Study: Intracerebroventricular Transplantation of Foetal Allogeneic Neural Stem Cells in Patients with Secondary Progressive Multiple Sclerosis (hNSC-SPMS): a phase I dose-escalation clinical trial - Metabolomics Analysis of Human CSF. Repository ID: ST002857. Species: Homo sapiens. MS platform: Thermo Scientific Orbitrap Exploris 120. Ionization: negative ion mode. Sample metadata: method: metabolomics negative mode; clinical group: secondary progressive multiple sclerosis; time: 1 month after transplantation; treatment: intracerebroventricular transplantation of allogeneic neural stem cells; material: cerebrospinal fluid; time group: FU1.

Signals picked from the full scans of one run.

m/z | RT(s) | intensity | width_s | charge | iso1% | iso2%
117.9327 | 206 | 7.1e4 | 1 | - | - | -
836.1871 | 206 | 6.5e5 | 7 | - | - | -
611.1329 | 206 | 2.0e5 | 5 | - | - | -
955.1224 | 206 | 1.2e5 | 6 | - | - | -
901.1813 | 206 | 1.1e5 | 4 | - | - | -
118.0159 | 206 | 1.1e5 | 14 | - | - | -
725.1428 | 206 | 8.5e4 | 4 | - | - | -
613.1306 | 206 | 7.1e4 | 4 | - | - | -
951.1250 | 206 | 4.9e5 | 6 | - | - | -
815.1788 | 206 | 4.3e5 | 7 | - | - | -
653.0886 | 207 | 1.7e5 | 2 | 1 | 63 | 50
93.0206 | 207 | 1.1e5 | 2 | - | - | -
877.1579 | 207 | 8.7e4 | 4 | - | - | -
737.1232 | 207 | 1.1e5 | 2 | 1 | 55 | 65
861.0744 | 207 | 4.5e5 | 3 | 1 | 70 | 62
611.0968 | 207 | 1.2e5 | 2 | 1 | 53 | -
825.1418 | 207 | 1.1e5 | 4 | 1 | 73 | 57
654.0740 | 207 | 8.1e4 | 3 | - | - | -
805.1046 | 208 | 3.8e5 | 3 | 1 | 52 | -
873.1088 | 208 | 1.4e5 | 3 | 1 | 51 | 49
261.9846 | 208 | 1.0e5 | 12 | - | - | -
579.1250 | 208 | 3.9e5 | 2 | 1 | 45 | 28
835.1325 | 208 | 1.0e5 | 3 | 1 | 67 | 61
731.0672 | 208 | 9.6e4 | 2 | - | - | -
565.1091 | 208 | 8.4e4 | 2 | - | - | -
519.1036 | 208 | 6.0e5 | 2 | 1 | 43 | 22
857.0930 | 208 | 2.7e5 | 2 | 1 | 65 | 96
555.0805 | 208 | 2.1e5 | 2 | 1 | 34 | 48
821.1164 | 208 | 1.9e5 | 3 | 1 | 73 | 65
403.0921 | 208 | 1.5e5 | 2 | - | - | -
475.1316 | 208 | 1.4e5 | 2 | - | - | -
732.0666 | 208 | 7.9e4 | 3 | - | - | -
803.1062 | 208 | 7.1e5 | 3 | 1 | 69 | -
877.1053 | 208 | 1.1e5 | 2 | - | - | -
535.1528 | 208 | 7.7e4 | 1 | - | - | -
161.0218 | 208 | 7.7e4 | 3 | - | - | -
795.1469 | 209 | 6.4e5 | 2 | 1 | 74 | 83
822.1663 | 209 | 2.1e5 | 2 | 1 | 46 | 43
158.9118 | 209 | 7.3e4 | 8 | - | - | -
667.1414 | 210 | 1.8e5 | 5 | 1 | 62 | 37
794.1685 | 210 | 1.1e5 | 5 | - | - | -
295.2643 | 210 | 7.3e4 | 3 | - | - | -
341.1740 | 211 | 5.7e5 | 11 | - | - | -
595.1017 | 211 | 2.0e5 | 6 | 1 | 54 | -
92.9280 | 211 | 1.8e5 | 12 | - | - | -
795.1669 | 211 | 1.3e5 | 4 | 1 | 44 | -
536.3809 | 211 | 1.2e5 | 8 | - | - | -
118.9696 | 211 | 9.7e4 | 9 | - | - | -
481.0978 | 211 | 7.9e4 | 2 | - | - | -
783.0914 | 211 | 7.5e4 | 4 | 1 | 55 | -
678.5525 | 211 | 7.0e4 | 8 | - | - | -
299.0265 | 211 | 3.0e5 | 5 | - | - | -
793.1678 | 211 | 1.6e5 | 5 | - | - | -
372.0655 | 211 | 6.2e4 | 3 | - | - | -
78.9189 | 211 | 4.2e5 | 2 | - | - | -
161.9136 | 211 | 1.8e5 | 10 | - | - | -
312.1722 | 211 | 1.6e5 | 17 | - | - | -
94.9251 | 211 | 1.3e5 | 12 | - | - | -
126.9050 | 212 | 5.3e5 | 9 | - | - | -
248.0800 | 212 | 3.1e5 | 15 | - | - | -
368.2657 | 212 | 1.8e5 | 12 | - | - | -
447.0640 | 212 | 1.4e5 | 4 | - | - | -
929.1328 | 212 | 1.1e6 | 4 | 1 | 76 | 86
956.1513 | 212 | 2.6e5 | 3 | 1 | 77 | 63
705.0975 | 212 | 7.5e4 | 2 | - | - | -
505.0515 | 212 | 7.4e4 | 4 | - | - | -
130.9573 | 212 | 7.0e4 | 12 | - | - | -
149.0096 | 212 | 3.7e5 | 1 | - | - | -
168.9894 | 212 | 6.6e4 | 12 | - | - | -
824.1454 | 212 | 4.4e5 | 2 | 1 | 69 | 44
761.1497 | 212 | 3.7e5 | 2 | 1 | 58 | 53
373.0452 | 212 | 2.7e5 | 3 | 1 | 26 | 21
879.0851 | 212 | 1.6e5 | 2 | 1 | 84 | 76
119.9470 | 212 | 1.1e5 | 9 | - | - | -
935.1281 | 212 | 9.0e4 | 6 | - | - | -
225.0077 | 212 | 7.5e4 | 4 | - | - | -
755.2396 | 212 | 6.4e4 | 5 | - | - | -
781.0944 | 212 | 6.4e4 | 2 | - | - | -
166.0405 | 213 | 5.5e5 | 4 | 1 | 7 | -
78.9189 | 213 | 4.5e5 | 2 | - | - | -
283.0315 | 213 | 1.3e5 | 2 | - | - | -
248.5817 | 214 | 9.8e4 | 6 | - | - | -
855.1133 | 214 | 7.6e4 | 6 | 1 | 62 | -
171.8318 | 214 | 6.4e4 | 3 | - | - | -
803.1601 | 214 | 4.5e5 | 3 | 1 | 57 | 42
971.2230 | 214 | 6.8e4 | 6 | - | - | -
342.1779 | 214 | 8.7e4 | 5 | - | - | -
735.1627 | 214 | 6.2e4 | 5 | 1 | 63 | -
167.8367 | 214 | 2.0e5 | 5 | - | - | -
733.1648 | 214 | 7.9e4 | 4 | - | - | -
92.0216 | 215 | 1.2e5 | 2 | - | - | -
171.8319 | 215 | 8.6e4 | 2 | - | - | -
669.1207 | 215 | 2.3e5 | 4 | - | - | -
857.0927 | 215 | 6.7e5 | 2 | 1 | 62 | 85
498.0926 | 215 | 3.6e5 | 17 | - | - | -
136.8632 | 215 | 3.3e5 | 11 | - | - | -
671.1187 | 215 | 1.3e5 | 3 | 1 | 32 | -
884.1117 | 215 | 8.6e4 | 2 | 1 | 78 | -
734.1652 | 215 | 8.0e4 | 4 | - | - | -
795.1470 | 215 | 3.5e5 | 3 | - | - | -
821.1164 | 215 | 2.4e5 | 2 | 1 | 63 | 57
670.1213 | 215 | 1.6e5 | 4 | - | - | -
952.2349 | 215 | 1.3e5 | 7 | - | - | -
759.1702 | 215 | 9.1e4 | 4 | 1 | 57 | 40
735.1441 | 216 | 3.5e5 | 2 | 1 | 56 | 66
797.1453 | 216 | 3.1e5 | 3 | 1 | 46 | 33
968.2238 | 216 | 2.1e5 | 5 | 1 | 92 | 69
579.0701 | 216 | 8.9e4 | 4 | - | - | -
499.0895 | 216 | 5.6e5 | 18 | 1 | 34 | -
371.0658 | 216 | 2.5e5 | 2 | 1 | 18 | 18
343.1710 | 216 | 2.4e5 | 12 | - | - | -
74.9908 | 216 | 1.0e5 | 3 | - | - | -
241.0744 | 216 | 6.3e4 | 3 | - | - | -
951.2337 | 216 | 1.5e5 | 5 | - | - | -
118.9183 | 216 | 2.4e5 | 8 | - | - | -
132.8679 | 217 | 1.4e6 | 18 | - | - | -
112.9881 | 217 | 8.7e5 | 5 | 1 | 4 | -
136.8632 | 217 | 3.9e5 | 5 | - | - | -
873.1065 | 217 | 1.0e5 | 5 | 1 | 59 | -
155.8657 | 217 | 7.1e4 | 4 | - | - | -
449.3405 | 217 | 1.3e5 | 3 | - | - | -
153.8686 | 217 | 9.4e4 | 8 | - | - | -
216.8538 | 217 | 1.1e6 | 14 | - | - | -
217.8539 | 217 | 2.7e5 | 16 | - | - | -
158.8709 | 217 | 2.6e5 | 6 | - | - | -
256.8463 | 217 | 2.0e5 | 6 | - | - | -
92.0216 | 217 | 1.3e5 | 2 | - | - | -
160.9433 | 217 | 8.5e4 | 8 | - | - | -
201.9061 | 217 | 8.4e4 | 16 | - | - | -
748.1485 | 218 | 9.5e5 | 2 | 1 | 52 | 38
295.2643 | 218 | 1.3e5 | 4 | - | - | -
171.8319 | 218 | 9.5e4 | 3 | - | - | -
425.0711 | 218 | 9.1e4 | 2 | - | - | -
803.0869 | 218 | 5.9e5 | 2 | 1 | 55 | 47
685.1518 | 218 | 5.5e5 | 2 | - | - | -
686.1520 | 218 | 4.1e5 | 2 | 1 | 68 | 24
505.0514 | 218 | 3.2e5 | 3 | 1 | 36 | 24
667.1412 | 218 | 2.9e5 | 2 | 1 | 60 | 42
523.0620 | 218 | 1.2e5 | 2 | - | - | -
809.1333 | 218 | 1.2e5 | 3 | - | - | -
861.0740 | 218 | 1.9e5 | 3 | - | - | -
160.8680 | 218 | 1.8e5 | 6 | - | - | -
872.1093 | 218 | 8.2e4 | 4 | - | - | -
134.8649 | 218 | 7.6e5 | 15 | - | - | -
127.8973 | 218 | 2.4e5 | 10 | - | - | -
92.0216 | 218 | 1.1e5 | 1 | - | - | -
125.9003 | 219 | 5.9e5 | 12 | - | - | -
134.8661 | 219 | 4.5e5 | 14 | - | - | -
218.8521 | 219 | 7.7e4 | 3 | - | - | -
806.1348 | 219 | 5.2e5 | 3 | 1 | 76 | 68
862.0756 | 219 | 1.8e5 | 3 | - | - | -
863.0732 | 219 | 1.7e5 | 2 | 1 | 44 | -
253.2172 | 219 | 1.3e5 | 2 | - | - | -
222.1212 | 219 | 8.9e4 | 2 | - | - | -
83.0251 | 219 | 8.2e4 | 1 | - | - | -
157.1235 | 219 | 7.8e4 | 4 | - | - | -
163.0615 | 219 | 6.9e4 | 1 | - | - | -
418.3441 | 219 | 6.2e4 | 5 | - | - | -
804.1060 | 219 | 3.2e5 | 2 | 1 | 72 | -
803.1043 | 219 | 2.3e5 | 2 | - | - | -
366.2215 | 219 | 1.1e5 | 2 | - | - | -
840.0830 | 219 | 9.2e4 | 1 | - | - | -
306.2011 | 219 | 9.1e4 | 4 | - | - | -
171.1027 | 219 | 8.9e4 | 5 | - | - | -
223.0823 | 219 | 6.3e4 | 2 | - | - | -
114.9362 | 219 | 5.6e5 | 9 | - | - | -
859.0908 | 219 | 2.9e5 | 3 | - | - | -
256.2364 | 219 | 1.3e5 | 3 | - | - | -
953.2334 | 219 | 1.1e5 | 7 | - | - | -
125.8991 | 220 | 4.0e5 | 10 | - | - | -
734.1150 | 220 | 1.8e5 | 2 | - | - | -
836.1329 | 220 | 1.2e5 | 2 | - | - | -
733.0645 | 220 | 1.2e5 | 1 | - | - | -
103.0037 | 220 | 1.0e5 | 4 | - | - | -
227.2017 | 220 | 9.9e4 | 1 | - | - | -
300.0436 | 220 | 6.9e4 | 2 | - | - | -
749.1332 | 220 | 1.5e5 | 1 | - | - | -
138.8602 | 220 | 9.1e4 | 12 | - | - | -
171.1391 | 220 | 7.5e4 | 2 | - | - | -
879.0856 | 220 | 9.4e5 | 2 | 1 | 69 | 83
824.1456 | 220 | 8.1e5 | 2 | 1 | 82 | 71
761.1498 | 220 | 4.9e5 | 1 | - | - | -
857.0927 | 220 | 3.2e5 | 2 | 1 | 84 | -
821.1163 | 220 | 3.2e5 | 2 | - | - | -
731.0666 | 220 | 3.0e5 | 2 | - | - | -
822.1169 | 220 | 2.8e5 | 2 | - | - | -
581.0499 | 220 | 1.2e5 | 2 | - | - | -
147.9465 | 220 | 1.1e5 | 2 | - | - | -
653.0883 | 220 | 1.0e5 | 4 | - | - | -
731.1206 | 221 | 3.0e5 | 2 | - | - | -
733.1178 | 221 | 3.0e5 | 2 | - | - | -
763.1474 | 221 | 2.8e5 | 2 | - | - | -
732.1183 | 221 | 2.5e5 | 2 | - | - | -
753.1028 | 221 | 2.4e5 | 2 | - | - | -
443.2421 | 221 | 2.2e5 | 18 | - | - | -
447.0819 | 221 | 9.6e4 | 2 | - | - | -
167.0442 | 221 | 6.2e5 | 4 | - | - | -
159.9425 | 221 | 2.3e5 | 7 | - | - | -
599.0602 | 221 | 1.9e5 | 2 | - | - | -
93.0207 | 221 | 1.8e5 | 14 | - | - | -
677.4491 | 221 | 1.4e5 | 1 | - | - | -
597.1735 | 221 | 2.4e5 | 2 | - | - | -
446.0848 | 221 | 1.5e5 | 3 | - | - | -
375.0423 | 221 | 1.2e5 | 1 | - | - | -
136.8917 | 221 | 1.2e6 | 3 | - | - | -
243.0533 | 221 | 1.0e6 | 2 | - | - | -
299.0988 | 221 | 1.0e6 | 7 | - | - | -
159.9393 | 221 | 9.9e5 | 13 | - | - | -
241.0391 | 221 | 7.2e5 | 2 | - | - | -
521.0827 | 221 | 5.3e5 | 2 | 1 | 39 | -
447.0641 | 221 | 5.2e5 | 2 | - | - | -
512.3622 | 221 | 2.5e5 | 4 | - | - | -
783.0916 | 221 | 2.4e5 | 1 | - | - | -
407.2653 | 221 | 2.3e5 | 4 | - | - | -
285.0653 | 221 | 1.5e5 | 5 | - | - | -
134.0472 | 221 | 1.1e5 | 3 | - | - | -
299.0441 | 222 | 1.3e6 | 3 | - | - | -
151.0065 | 222 | 1.3e6 | 3 | - | - | -
74.9908 | 222 | 8.2e5 | 2 | - | - | -
299.0264 | 222 | 7.0e5 | 3 | - | - | -
317.0723 | 222 | 5.6e5 | 3 | - | - | -
321.0628 | 222 | 5.4e5 | 3 | - | - | -
226.0617 | 222 | 5.4e5 | 3 | - | - | -
315.0579 | 222 | 5.1e5 | 4 | - | - | -
419.1515 | 222 | 5.1e5 | 2 | - | - | -
227.0219 | 222 | 5.0e5 | 2 | - | - | -
800.1963 | 222 | 5.0e5 | 3 | 1 | 69 | 68
365.1640 | 222 | 4.6e5 | 7 | - | - | -
573.1266 | 222 | 4.3e5 | 2 | - | - | -
587.3396 | 222 | 3.2e5 | 3 | - | - | -
173.0251 | 222 | 3.0e5 | 3 | - | - | -
74.9900 | 222 | 3.0e5 | 2 | - | - | -
781.0937 | 222 | 2.7e5 | 2 | - | - | -
93.0013 | 222 | 2.6e5 | 4 | - | - | -
677.5496 | 222 | 2.5e5 | 4 | - | - | -
371.0659 | 222 | 2.4e5 | 3 | - | - | -
211.0465 | 222 | 2.1e5 | 4 | - | - | -
374.0449 | 222 | 2.1e5 | 4 | - | - | -
702.5970 | 222 | 2.1e5 | 4 | - | - | -
465.1100 | 222 | 2.0e5 | 5 | - | - | -
594.3752 | 222 | 1.7e5 | 4 | - | - | -
71.0139 | 222 | 1.7e5 | 3 | - | - | -
275.0543 | 222 | 1.2e6 | 4 | - | - | -
277.0514 | 222 | 5.4e5 | 4 | - | - | -
135.8948 | 222 | 4.3e5 | 11 | - | - | -
576.1616 | 222 | 3.3e5 | 3 | - | - | -
247.0438 | 222 | 3.1e5 | 3 | - | - | -
169.8337 | 222 | 3.0e5 | 2 | - | - | -
132.9002 | 222 | 2.5e5 | 3 | - | - | -
421.1484 | 222 | 1.5e5 | 4 | - | - | -
78.9189 | 222 | 5.6e5 | 9 | - | - | -
156.9447 | 222 | 4.4e5 | 8 | - | - | -
846.2039 | 222 | 3.1e5 | 2 | 1 | 65 | -
160.9374 | 222 | 2.6e5 | 5 | - | - | -
137.8918 | 222 | 2.3e5 | 4 | - | - | -
611.3835 | 222 | 2.2e5 | 5 | - | - | -
389.0768 | 222 | 1.9e5 | 3 | - | - | -
453.2712 | 222 | 1.7e5 | 2 | - | - | -
136.8932 | 222 | 1.7e5 | 2 | - | - | -
315.0819 | 222 | 9.3e5 | 4 | - | - | -
118.9328 | 222 | 9.1e5 | 12 | - | - | -
316.0743 | 222 | 8.4e5 | 4 | 1 | 20 | -
467.2866 | 222 | 7.0e5 | 8 | 1 | 24 | -
168.0373 | 222 | 6.5e5 | 3 | - | - | -
150.0129 | 222 | 6.5e5 | 2 | - | - | -
464.1124 | 222 | 6.4e5 | 4 | - | - | -
92.0216 | 222 | 6.0e5 | 4 | - | - | -
596.1746 | 222 | 5.3e5 | 4 | - | - | -
99.9257 | 222 | 4.4e5 | 9 | - | - | -
169.0345 | 222 | 2.5e5 | 4 | - | - | -
373.0451 | 223 | 9.3e5 | 3 | - | - | -
511.3584 | 223 | 5.3e5 | 18 | - | - | -
655.1228 | 223 | 5.0e5 | 2 | - | - | -
701.5942 | 223 | 3.7e5 | 5 | - | - | -
298.0506 | 223 | 3.5e5 | 2 | - | - | -
930.1339 | 223 | 1.6e5 | 5 | - | - | -
534.3544 | 223 | 1.6e5 | 7 | - | - | -
300.0435 | 223 | 1.1e5 | 4 | - | - | -
748.1478 | 223 | 1.1e6 | 2 | 1 | 64 | 40
505.0510 | 223 | 1.4e6 | 2 | 1 | 39 | -
667.1413 | 223 | 1.2e6 | 2 | - | - | -
668.1418 | 223 | 1.0e6 | 2 | - | - | -
299.0809 | 223 | 3.6e5 | 4 | - | - | -
670.1395 | 223 | 3.4e5 | 1 | - | - | -
746.1183 | 223 | 2.6e5 | 3 | - | - | -
174.8871 | 223 | 2.0e5 | 6 | - | - | -
827.1430 | 223 | 1.5e5 | 2 | - | - | -
423.0742 | 223 | 1.3e5 | 4 | - | - | -
677.1048 | 224 | 2.5e5 | 2 | - | - | -
657.1206 | 224 | 1.7e5 | 2 | - | - | -
655.0688 | 224 | 1.6e5 | 3 | - | - | -
112.9550 | 224 | 1.3e5 | 3 | - | - | -
879.0856 | 224 | 8.4e5 | 2 | 1 | 64 | -
824.1453 | 224 | 5.3e5 | 2 | 1 | 62 | 53
669.1393 | 224 | 4.7e5 | 3 | - | - | -
507.0481 | 224 | 2.8e5 | 3 | - | - | -
523.0621 | 224 | 2.8e5 | 2 | - | - | -
882.0842 | 224 | 2.4e5 | 2 | 1 | 60 | -
656.1236 | 224 | 2.1e5 | 3 | - | - | -
929.1329 | 224 | 1.8e5 | 3 | - | - | -
445.2394 | 224 | 1.3e5 | 3 | - | - | -
599.0606 | 224 | 1.2e5 | 1 | - | - | -
720.1492 | 224 | 1.0e5 | 3 | - | - | -
761.1496 | 224 | 3.4e5 | 2 | 1 | 77 | 76
731.1207 | 224 | 1.8e5 | 2 | - | - | -
754.1032 | 224 | 1.4e5 | 1 | - | - | -
240.0810 | 224 | 1.4e5 | 3 | - | - | -
367.2434 | 224 | 1.3e5 | 2 | - | - | -
509.0645 | 224 | 1.3e5 | 1 | - | - | -
753.1028 | 224 | 1.2e5 | 1 | - | - | -
835.1322 | 224 | 9.2e4 | 3 | - | - | -
374.0446 | 225 | 2.0e5 | 3 | - | - | -
931.1312 | 225 | 1.8e5 | 3 | 1 | 59 | -
581.1043 | 225 | 1.6e5 | 2 | - | - | -
731.0666 | 225 | 1.5e5 | 2 | - | - | -
371.1383 | 225 | 1.3e5 | 4 | - | - | -
201.9575 | 225 | 1.3e5 | 3 | - | - | -
372.2939 | 225 | 1.2e5 | 3 | - | - | -
803.1067 | 225 | 5.4e5 | 2 | 1 | 66 | 36
87.0088 | 225 | 4.7e5 | 5 | - | - | -
857.0932 | 225 | 3.3e5 | 2 | 1 | 83 | 93
166.9937 | 225 | 2.7e5 | 9 | - | - | -
806.1043 | 225 | 1.6e5 | 1 | - | - | -
403.3248 | 225 | 1.5e5 | 3 | - | - | -
729.0873 | 225 | 1.1e5 | 2 | - | - | -
524.1345 | 225 | 1.1e5 | 5 | - | - | -
227.0412 | 225 | 8.8e4 | 2 | - | - | -
367.2618 | 225 | 7.0e5 | 3 | 1 | 25 | -
507.1216 | 225 | 6.9e5 | 6 | 1 | 31 | 23
893.1561 | 225 | 6.5e5 | 3 | 1 | 86 | 71
821.1162 | 225 | 6.2e5 | 2 | 1 | 78 | 61
645.1304 | 225 | 5.3e5 | 3 | 1 | 58 | 57
99.9257 | 225 | 3.7e5 | 4 | - | - | -
253.2173 | 225 | 2.9e5 | 6 | - | - | -
256.8463 | 225 | 2.2e5 | 4 | - | - | -
160.9375 | 225 | 2.1e5 | 1 | - | - | -
453.2710 | 225 | 2.0e5 | 3 | - | - | -
581.1407 | 225 | 1.8e5 | 10 | 1 | 45 | -
207.1058 | 225 | 1.3e5 | 3 | - | - | -
954.1229 | 225 | 9.9e4 | 2 | - | - | -
581.0499 | 225 | 9.5e4 | 2 | - | - | -
779.1157 | 225 | 9.5e4 | 3 | - | - | -
222.1212 | 225 | 8.7e4 | 2 | - | - | -
180.0336 | 225 | 7.4e4 | 1 | - | - | -
163.0613 | 225 | 7.3e4 | 2 | - | - | -
612.3857 | 225 | 6.9e4 | 2 | - | - | -
473.3851 | 225 | 5.3e5 | 3 | 1 | 28 | -
593.3733 | 225 | 4.4e5 | 3 | 1 | 46 | -
285.0832 | 225 | 2.8e5 | 4 | - | - | -
617.4823 | 225 | 2.4e5 | 3 | 1 | 39 | -
535.0984 | 225 | 1.8e5 | 2 | - | - | -
93.0207 | 225 | 1.8e5 | 7 | - | - | -
225.0078 | 225 | 1.7e5 | 2 | - | - | -
241.2173 | 225 | 1.7e5 | 15 | - | - | -
817.1580 | 225 | 1.3e5 | 3 | 1 | 58 | -
804.1599 | 225 | 1.2e5 | 3 | - | - | -
225.0323 | 225 | 1.2e5 | 3 | - | - | -
579.3575 | 225 | 1.2e5 | 2 | - | - | -
729.1779 | 225 | 1.1e5 | 2 | - | - | -
136.9912 | 225 | 8.9e4 | 2 | - | - | -
521.3870 | 225 | 7.5e4 | 2 | - | - | -
443.1414 | 225 | 7.4e4 | 2 | - | - | -
393.2961 | 225 | 6.6e4 | 2 | - | - | -
128.0353 | 226 | 1.1e6 | 1 | - | - | -
519.3907 | 226 | 9.5e5 | 4 | - | - | -
417.3405 | 226 | 5.6e5 | 3 | 1 | 23 | -
341.1740 | 226 | 5.2e5 | 3 | - | - | -
425.1854 | 226 | 3.7e5 | 3 | - | - | -
329.2883 | 226 | 3.5e5 | 2 | - | - | -
594.1226 | 226 | 3.5e5 | 6 | - | - | -
121.0295 | 226 | 2.1e5 | 5 | - | - | -
446.0843 | 226 | 2.1e5 | 5 | - | - | -
448.0639 | 226 | 1.5e5 | 2 | - | - | -
721.0921 | 226 | 1.3e5 | 1 | - | - | -
516.3911 | 226 | 1.1e5 | 3 | - | - | -
247.0438 | 226 | 1.0e5 | 1 | - | - | -
617.2313 | 226 | 1.0e5 | 2 | - | - | -
117.0557 | 226 | 9.4e4 | 6 | - | - | -
170.0071 | 226 | 9.4e4 | 1 | - | - | -
185.0820 | 226 | 7.1e4 | 4 | - | - | -
118.9696 | 226 | 6.7e4 | 3 | - | - | -
155.0018 | 226 | 1.3e6 | 2 | - | - | -
248.0799 | 226 | 3.5e5 | 3 | 2 | 39 | -
94.9807 | 226 | 2.6e5 | 2 | - | - | -
685.1154 | 226 | 2.5e5 | 2 | - | - | -
449.2945 | 226 | 2.3e5 | 3 | - | - | -
149.0608 | 226 | 2.2e5 | 4 | - | - | -
281.2486 | 226 | 2.1e5 | 5 | - | - | -
902.5221 | 226 | 2.1e5 | 4 | 1 | 64 | -
343.1709 | 226 | 1.9e5 | 5 | - | - | -
871.6909 | 226 | 1.9e5 | 2 | 1 | 69 | -
159.0663 | 226 | 1.6e5 | 5 | - | - | -
131.0350 | 226 | 1.6e5 | 3 | - | - | -
607.2026 | 226 | 1.5e5 | 2 | - | - | -
237.0985 | 226 | 1.3e5 | 3 | - | - | -
306.1965 | 226 | 1.0e5 | 4 | - | - | -
215.0925 | 226 | 9.8e4 | 3 | - | - | -
953.1222 | 226 | 8.8e4 | 3 | - | - | -
231.0874 | 226 | 8.5e4 | 3 | - | - | -
461.3490 | 226 | 8.3e4 | 3 | - | - | -
